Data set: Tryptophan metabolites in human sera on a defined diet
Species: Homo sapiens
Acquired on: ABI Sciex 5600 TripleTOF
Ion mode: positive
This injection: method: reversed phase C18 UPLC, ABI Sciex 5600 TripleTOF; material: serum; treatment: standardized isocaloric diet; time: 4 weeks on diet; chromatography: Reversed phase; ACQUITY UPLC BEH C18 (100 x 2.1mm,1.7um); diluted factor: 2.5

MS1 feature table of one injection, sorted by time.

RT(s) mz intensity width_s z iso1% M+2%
766 371.285 2.1e3 7 - - -
766 265.169 1.0e3 14 - - -
766 418.300 8.0e2 9 - - -
768 286.175 2.6e4 9 1 23 -
768 308.159 9.1e3 7 1 24 -
768 411.282 2.5e3 9 - - -
771 463.285 3.9e4 7 1 35 -
771 424.391 8.1e3 7 - - -
771 308.254 2.3e3 16 - - -
773 339.252 3.8e3 9 - - -
773 417.331 2.7e3 11 1 37 -
773 461.360 2.0e3 9 1 28 11
773 489.374 1.6e3 9 - - -
775 271.271 3.6e3 14 - - -
775 356.392 3.3e3 7 - - -
775 342.818 2.5e3 23 - - -
775 395.370 2.4e3 11 1 28 -
775 214.202 1.0e3 9 - - -
780 122.107 1.3e3 14 - - -
782 497.330 2.3e4 9 - - -
782 457.333 1.8e4 7 - - -
782 339.252 1.3e4 11 1 20 -
782 256.255 9.5e3 9 1 19 -
782 431.314 8.4e3 11 - - -
782 278.239 8.0e3 9 - - -
782 475.345 3.5e3 14 1 42 8
782 492.372 2.5e3 11 1 26 -
782 338.305 2.5e3 9 - - -
782 459.342 1.4e3 9 1 39 -
782 267.186 9.9e2 14 - - -
782 375.333 8.8e2 11 - - -
782 318.272 8.5e2 9 - - -
782 239.225 8.1e2 9 - - -
784 415.259 3.1e4 9 - - -
784 437.243 2.5e4 9 - - -
784 366.267 2.3e3 34 1 38 -
784 371.363 9.2e2 18 2 25 -
787 195.121 2.3e3 11 1 18 -
787 167.086 1.5e3 14 1 16 -
787 336.288 1.4e3 14 - - -
789 426.407 2.0e4 9 - - -
789 437.349 3.5e3 14 - - -
789 415.365 2.8e3 9 1 30 -
789 385.302 1.9e3 9 1 22 -
789 469.343 1.2e3 9 - - -
789 423.285 8.1e2 14 - - -
794 325.236 8.7e2 9 - - -
794 359.264 8.7e2 14 - - -
796 380.299 3.7e4 9 - - -
796 402.284 3.3e3 12 - - -
796 264.298 3.2e3 9 - - -
796 409.390 2.7e3 9 1 23 -
796 397.303 2.5e3 9 - - -
798 467.315 2.8e4 7 - - -
798 446.335 7.0e3 11 - - -
798 471.350 6.3e3 7 1 30 -
798 489.363 3.9e3 9 - - -
800 468.363 9.5e4 14 - - -
800 257.202 1.5e4 7 1 20 1
800 491.352 4.3e3 16 - - -
800 279.187 3.9e3 7 1 17 -
800 423.249 2.4e3 9 - - -
800 427.315 1.6e3 9 - - -
800 171.118 8.6e2 9 - - -
803 398.261 1.4e4 16 1 23 -
803 312.194 5.3e3 7 - - -
803 296.327 1.7e3 16 1 29 -
803 334.179 1.4e3 7 - - -
803 453.393 1.1e3 11 - - -
805 439.317 5.5e3 9 - - -
805 353.270 4.1e3 9 - - -
805 475.379 2.8e3 11 - - -
805 417.333 2.7e3 14 - - -
805 409.362 1.6e3 9 - - -
805 172.150 1.5e3 11 - - -
805 275.193 1.5e3 7 - - -
805 473.873 1.1e3 11 2 60 -
805 476.854 1.1e3 11 - - -
805 155.121 1.1e3 11 - - -
805 253.208 9.6e2 16 - - -
805 480.363 9.2e2 16 1 46 -
805 214.202 8.9e2 9 - - -
805 465.358 8.3e2 14 2 54 -
805 495.889 8.2e2 11 - - -
807 431.347 3.6e3 9 1 31 -
807 331.300 2.9e3 14 1 25 -
807 454.337 2.8e3 14 2 46 -
807 432.321 2.4e3 11 2 55 -
807 270.272 2.3e3 9 - - -
807 429.423 2.1e3 9 1 28 -
807 292.257 1.9e3 9 - - -
807 498.369 1.7e3 14 2 52 -
807 429.842 1.2e3 9 2 65 -
807 451.858 1.1e3 14 - - -
807 443.344 1.0e3 9 2 50 -
810 413.314 3.1e3 48 - - -
810 410.304 2.5e3 9 2 42 -
810 388.289 1.4e3 16 2 34 -
812 307.297 5.4e3 16 1 28 4
812 358.323 4.6e3 7 1 22 -
812 375.332 1.2e3 9 - - -
812 271.235 9.9e2 9 - - -
812 452.328 8.3e2 14 - - -
814 494.382 7.3e4 9 1 26 -
814 485.367 6.2e4 7 1 29 7
814 229.167 1.6e3 12 - - -
814 445.390 1.1e3 12 - - -
817 411.317 1.8e3 16 1 32 -
817 353.271 8.9e2 9 - - -
819 479.353 1.7e3 9 - - -
821 483.863 1.7e3 9 - - -
821 480.883 1.5e3 11 2 52 -
821 472.369 1.4e3 11 2 50 -
823 482.380 5.7e4 9 - - -
823 408.355 5.2e3 11 1 26 -
823 228.219 4.9e3 14 1 16 -
823 465.383 4.0e3 11 1 25 -
823 461.345 3.6e3 9 2 50 -
823 443.398 3.0e3 11 - - -
823 244.216 2.7e3 11 1 16 -
823 226.204 1.9e3 9 1 17 -
823 221.198 1.5e3 9 - - -
823 453.335 1.5e3 7 - - -
823 458.866 1.5e3 11 2 58 -
823 450.351 1.4e3 7 2 44 -
823 250.204 1.4e3 11 - - -
823 431.437 1.1e3 44 1 23 -
823 362.343 9.7e2 9 - - -
823 266.201 9.5e2 11 - - -
823 211.191 8.6e2 11 - - -
826 439.330 3.3e3 9 2 49 -
826 257.254 2.3e3 9 - - -
826 280.294 1.5e3 9 1 21 -
826 436.851 1.3e3 9 2 49 -
826 428.336 1.1e3 9 2 47 -
826 320.291 8.6e2 14 - - -
828 478.348 4.0e4 11 1 27 -
828 499.384 4.5e3 9 - - -
830 279.678 2.8e3 9 - - -
833 489.395 2.7e3 7 - - -
833 324.251 2.5e3 14 1 23 -
833 451.282 2.3e3 12 - - -
833 60.048 1.7e3 184 - - -
833 451.319 1.4e3 18 - - -
833 455.352 1.1e3 14 - - -
833 417.816 8.9e2 14 - - -
835 395.297 1.6e3 14 2 40 -
835 373.281 1.0e3 11 - - -
837 496.396 1.4e5 7 1 44 8
837 277.246 2.2e3 9 - - -
837 295.259 1.7e3 9 - - -
837 296.292 9.3e2 14 - - -
840 490.871 2.3e3 11 1 8 -
840 487.891 1.8e3 11 2 60 -
840 479.879 8.2e2 11 - - -
842 369.393 2.4e4 110 1 33 5
842 367.287 4.5e3 11 - - -
842 468.354 3.6e3 9 2 56 -
842 457.361 1.7e3 11 2 38 -
842 465.875 1.5e3 9 2 68 -
842 235.193 1.1e3 9 - - -
842 480.380 1.0e3 9 - - -
844 446.338 2.3e3 9 2 41 -
844 56.053 1.8e3 71 - - -
844 429.299 1.3e3 21 - - -
844 67.033 8.8e2 67 - - -
844 435.345 8.7e2 9 - - -
849 267.676 1.4e3 7 - - -
851 496.396 3.5e5 7 1 45 9
851 478.384 2.6e3 9 - - -
853 298.307 2.9e3 12 1 23 -
853 424.323 1.8e3 9 2 52 -
853 432.320 1.3e3 7 - - -
853 365.178 1.2e3 9 - - -
856 320.291 3.3e3 12 - - -
856 465.299 3.1e3 7 - - -
856 401.332 1.9e3 14 1 31 -
856 445.366 1.5e3 14 - - -
856 489.396 1.4e3 11 - - -
856 296.291 1.0e3 11 - - -
858 402.306 1.4e3 12 2 47 -
860 335.163 1.1e4 9 1 21 -
860 313.179 2.4e3 9 - - -
860 205.107 2.0e3 11 1 16 -
860 497.880 1.6e3 16 2 45 -
860 494.900 1.1e3 16 2 62 -
860 486.385 9.5e2 18 2 46 -
860 475.393 8.1e2 16 - - -
863 219.197 1.5e3 14 - - -
865 284.325 8.7e4 14 1 24 2
865 480.398 1.6e4 9 1 29 -
865 438.349 2.4e3 7 - - -
867 320.292 5.4e3 14 - - -
867 298.306 4.7e3 9 1 20 -
867 280.294 3.7e3 16 - - -
867 280.686 1.2e3 21 - - -
869 482.415 1.2e4 11 - - -
869 475.363 1.5e3 12 2 50 -
869 472.882 8.3e2 9 2 70 -
872 463.286 6.2e3 9 1 25 27
